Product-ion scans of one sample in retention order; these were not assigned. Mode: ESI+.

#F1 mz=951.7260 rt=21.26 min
857.876 414
626.473 406
570.440 387
299.897 370
293.042 310
146.982 967
86.097 999
81.071 383

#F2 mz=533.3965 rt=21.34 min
516.929 120
324.107 127
263.163 220
179.106 393
136.860 124
72.965 112
57.071 999
55.019 179

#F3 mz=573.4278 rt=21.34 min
437.616 63
97.711 105
97.704 185
74.464 58
71.379 999
71.247 53
57.071 74
53.306 58

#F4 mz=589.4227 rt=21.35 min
234.019 476
109.101 855
106.139 395
95.086 999
83.086 486
81.070 846
72.022 459
71.086 423
69.071 711
67.055 547
55.055 566

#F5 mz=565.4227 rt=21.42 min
327.339 50
310.310 974
310.274 43
309.325 151
299.305 29
283.853 26
282.279 999
281.294 180
71.086 43
57.071 40

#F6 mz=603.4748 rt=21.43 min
473.779 498
353.749 485
111.118 608
95.086 999
81.070 638
69.071 959

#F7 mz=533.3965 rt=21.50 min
530.497 334
263.162 413
246.951 289
238.224 263
83.087 321
81.071 285
57.071 999
53.924 293

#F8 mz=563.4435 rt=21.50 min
484.080 594
406.177 542
323.218 485
186.221 517
95.086 999
81.070 777
73.029 505
69.071 547
57.071 828

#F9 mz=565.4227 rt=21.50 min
327.337 35
310.310 931
309.326 154
299.306 45
282.279 999
281.295 151
61.077 22
57.071 26

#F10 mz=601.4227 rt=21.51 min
292.144 687
260.007 565
233.114 857
140.014 451
125.150 459
95.086 999
89.060 684
81.070 735
57.071 535

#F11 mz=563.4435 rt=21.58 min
484.741 577
255.121 548
206.127 505
187.805 483
145.044 501
95.086 999
85.076 445
81.070 579
69.070 583
57.071 596

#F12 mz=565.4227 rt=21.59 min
327.340 29
310.310 999
309.326 104
299.305 59
282.279 934
282.247 42
281.294 135
203.239 26
162.980 23
160.103 22
95.086 31
89.060 26
76.055 22
61.077 38
57.071 32

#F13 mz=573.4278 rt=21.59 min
500.661 611
475.099 625
95.086 739
81.071 780
67.055 630
57.071 999
56.919 534

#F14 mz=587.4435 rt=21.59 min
290.865 766
216.924 937
145.099 779
83.086 999
69.070 795
60.053 736
57.071 777
50.945 647

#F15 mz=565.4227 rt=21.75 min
513.728 165
310.310 791
282.279 999
142.114 129
85.102 139
58.025 135
57.071 178

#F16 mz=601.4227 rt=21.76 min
244.742 57
139.596 60
97.707 245
89.060 55
87.040 59
79.483 63
71.345 999
71.341 136
54.339 63
52.441 61

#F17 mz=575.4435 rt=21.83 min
95.086 657
89.935 587
85.880 479
81.071 510
69.070 641
59.921 514
57.071 999

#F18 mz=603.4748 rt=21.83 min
235.959 504
179.174 394
149.827 422
95.087 511
83.086 639
81.071 733
69.071 999
57.071 469

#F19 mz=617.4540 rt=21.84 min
335.777 344
172.805 405
142.129 316
112.910 310
104.077 341
91.072 317
86.097 999

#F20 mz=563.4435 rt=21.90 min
379.324 352
237.112 424
209.117 999
152.952 352
115.940 353
107.049 615
95.086 549
85.102 360
57.071 519

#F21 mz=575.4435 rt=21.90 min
494.670 730
391.978 726
117.051 611
109.101 999
92.894 658
81.070 792
71.086 776
67.055 730
58.911 702
57.071 707

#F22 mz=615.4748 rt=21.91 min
417.988 460
248.773 487
247.130 610
229.082 524
89.060 695
84.912 999
53.064 377

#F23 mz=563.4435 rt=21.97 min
348.301 452
217.241 381
209.117 705
107.050 578
69.071 443
65.892 371
57.071 999

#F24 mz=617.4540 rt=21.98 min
339.288 907
313.270 854
302.743 365
190.180 373
116.067 418
102.993 370
95.086 841
86.097 999
81.070 460
71.086 853
69.071 557
67.055 501
57.071 697

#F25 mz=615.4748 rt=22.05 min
335.154 485
314.277 464
306.086 386
142.912 396
95.086 999
89.060 904
84.912 777
83.086 480
79.889 388
71.086 491
58.074 483
57.071 818

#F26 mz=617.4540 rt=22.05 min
427.776 293
339.289 932
313.274 972
227.048 308
207.132 278
197.229 316
109.101 326
95.086 793
86.097 447
85.102 366
83.086 479
81.070 696
71.086 700
69.071 376
67.055 467
57.071 999
55.055 326

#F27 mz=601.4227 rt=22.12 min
324.644 63
300.870 66
109.655 52
99.548 57
97.705 252
73.489 67
71.344 999
71.340 131
57.935 56
57.346 59
54.355 61
50.162 53

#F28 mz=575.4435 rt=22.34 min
564.416 999
481.749 852
274.759 784
243.214 784
177.844 742
126.999 825
69.071 852

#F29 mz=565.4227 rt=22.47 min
470.494 431
310.310 787
282.278 823
171.843 318
118.844 456
109.101 611
95.086 646
83.086 399
81.070 570
71.086 953
57.071 999
51.040 292

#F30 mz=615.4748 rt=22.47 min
322.738 414
135.901 418
95.086 532
89.060 999

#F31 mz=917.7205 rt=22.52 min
916.186 854
305.003 999
211.784 916
81.071 916
67.055 745

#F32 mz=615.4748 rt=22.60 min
209.172 388
89.060 999
89.032 336
53.970 321

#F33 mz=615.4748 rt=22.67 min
498.681 479
279.112 445
259.320 521
218.859 451
164.860 446
148.934 513
126.123 478
93.061 465
90.064 464
89.060 999
71.086 554

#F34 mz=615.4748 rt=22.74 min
458.856 340
121.945 286
113.110 298
89.060 999

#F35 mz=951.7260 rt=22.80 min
857.287 527
542.743 509
485.513 511
394.359 529
375.215 581
95.086 999
81.071 842
71.086 554
70.074 456
67.055 576

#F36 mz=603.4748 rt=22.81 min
182.194 324
179.991 374
135.117 331
131.056 276
121.101 328
109.101 627
107.086 358
97.102 511
95.086 744
93.070 304
84.947 256
83.086 559
81.070 760
78.910 266
69.071 999
67.055 604
57.071 698
55.055 570
52.046 268

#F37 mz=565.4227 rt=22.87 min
310.309 583
282.278 499
180.104 346
109.102 710
95.086 462
85.102 474
71.086 490
69.070 674
57.087 337
57.071 999

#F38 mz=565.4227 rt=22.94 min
549.331 485
376.982 386
310.310 999
282.280 830
156.135 421
109.102 808
95.086 680
85.101 472
83.086 714
71.086 577

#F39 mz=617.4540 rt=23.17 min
528.197 738
428.323 786
263.257 693
262.252 999
88.900 688

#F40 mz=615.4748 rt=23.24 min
453.792 543
346.852 682
299.208 567
133.086 615
89.060 999
81.070 601
71.086 831
65.057 538
63.937 483
57.071 672

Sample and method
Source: Homo sapiens
Instrument: Q Exactive Plus
Extract: MTBE/methanol
Material: blood plasma
Project: Epilipidomics platform for holistic profiling of oxidized complex lipids in blood plasma of obese individuals
MassIVE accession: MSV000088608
